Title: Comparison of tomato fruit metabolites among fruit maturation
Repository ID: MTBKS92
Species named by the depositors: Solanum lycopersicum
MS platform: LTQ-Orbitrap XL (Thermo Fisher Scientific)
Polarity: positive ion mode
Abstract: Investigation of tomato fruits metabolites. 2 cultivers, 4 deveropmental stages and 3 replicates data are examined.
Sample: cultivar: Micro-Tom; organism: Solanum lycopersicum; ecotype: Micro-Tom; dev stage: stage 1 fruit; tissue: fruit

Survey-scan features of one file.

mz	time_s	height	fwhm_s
209.013	5873	1.0e5	6
100.957	5873	1.0e5	5
579.311	5873	9.8e4	7
302.897	5873	9.1e4	6
354.932	5873	8.6e4	9
138.980	5873	8.2e4	5
288.892	5873	7.0e4	4
313.905	5873	6.9e4	7
137.964	5873	6.6e4	16
114.017	5873	6.2e4	4
112.518	5873	6.0e4	7
559.253	5873	5.7e4	9
343.924	5873	5.5e4	6
181.014	5873	5.2e4	5
151.035	5873	5.2e4	6
127.968	5873	5.2e4	5
100.014	5873	4.6e4	6
274.903	5873	4.0e4	6
182.022	5873	4.0e4	5
226.012	5873	3.7e4	5
145.981	5873	3.5e4	5
560.251	5873	3.4e4	5
101.509	5873	3.3e4	5
199.149	5873	3.3e4	4
289.889	5874	2.4e5	5
156.991	5874	1.8e5	7
115.964	5874	1.7e5	9
113.017	5874	1.7e5	7
271.916	5874	1.6e5	6
102.034	5874	1.6e5	7
145.954	5874	1.4e5	7
181.988	5874	1.3e5	5
140.962	5874	1.2e5	5
158.986	5874	8.1e4	7
253.935	5874	7.4e4	9
117.960	5874	6.4e4	7
126.960	5874	6.3e4	5
174.957	5874	5.8e4	14
570.325	5874	5.0e4	7
230.890	5874	4.2e4	4
235.962	5874	4.1e4	12
112.967	5874	3.9e4	5
330.916	5874	3.9e4	4
142.984	5874	3.9e4	7
111.519	5874	3.7e4	5
110.521	5874	3.1e4	4
199.152	5874	3.0e4	14
158.003	5875	3.0e5	4
163.991	5875	2.9e5	10
138.995	5875	2.8e5	17
287.889	5875	2.0e5	104
251.939	5875	1.6e5	10
201.976	5875	6.1e4	12
110.008	5875	6.0e4	12
233.967	5875	5.6e4	16
205.017	5875	5.0e4	9
165.983	5875	4.1e4	16
419.691	5875	3.5e4	7
195.993	5877	1.2e5	19
128.951	5877	9.4e4	54
154.967	5877	7.8e4	23
300.897	5877	5.4e4	9
249.944	5877	4.2e4	14
122.964	5878	1.9e5	59
249.939	5878	1.8e5	69
169.977	5878	8.7e4	48
578.311	5878	6.7e4	34
111.984	5878	4.3e4	45
126.972	5878	3.8e4	14
140.951	5878	3.8e4	16
173.030	5880	2.8e5	52
172.956	5880	2.1e5	24
150.014	5880	1.7e5	11
174.953	5880	7.0e4	17
546.278	5880	5.3e4	32
558.920	5880	5.3e4	63
534.937	5880	5.0e4	17
147.971	5880	4.6e4	31
131.930	5880	3.5e4	20
149.988	5880	3.1e4	11
540.612	5882	8.1e4	39
199.975	5882	7.5e4	11
155.003	5885	1.1e5	10
605.249	5885	7.7e4	31
545.944	5885	4.9e4	34
111.968	5885	3.8e4	85
151.035	5885	3.7e4	59
251.935	5887	4.4e4	60
152.995	5887	4.0e4	48
126.998	5887	3.0e4	62
419.191	5890	5.5e4	33
235.175	5890	3.2e4	30
150.014	5892	1.8e5	76
192.061	5892	1.4e5	67
608.268	5892	9.7e4	847
275.938	5892	4.9e4	65
145.035	5894	1.5e5	64
199.029	5894	1.5e5	59
558.585	5894	6.8e4	45
235.186	5894	3.5e4	32
122.019	5897	5.9e4	62
235.175	5897	3.8e4	11
104.009	5899	5.1e4	65
110.020	5905	2.5e5	49
102.091	5907	3.0e5	9
199.153	5908	3.0e4	29
235.175	5910	4.4e4	23
163.046	5910	3.3e4	93
258.886	5912	4.7e4	92
419.442	5914	3.8e4	18
247.943	5919	1.3e5	98
235.185	5919	5.4e4	27
235.186	5919	3.4e4	22
148.019	5937	4.3e4	106
235.175	5939	4.3e4	23
199.153	5972	3.0e4	61
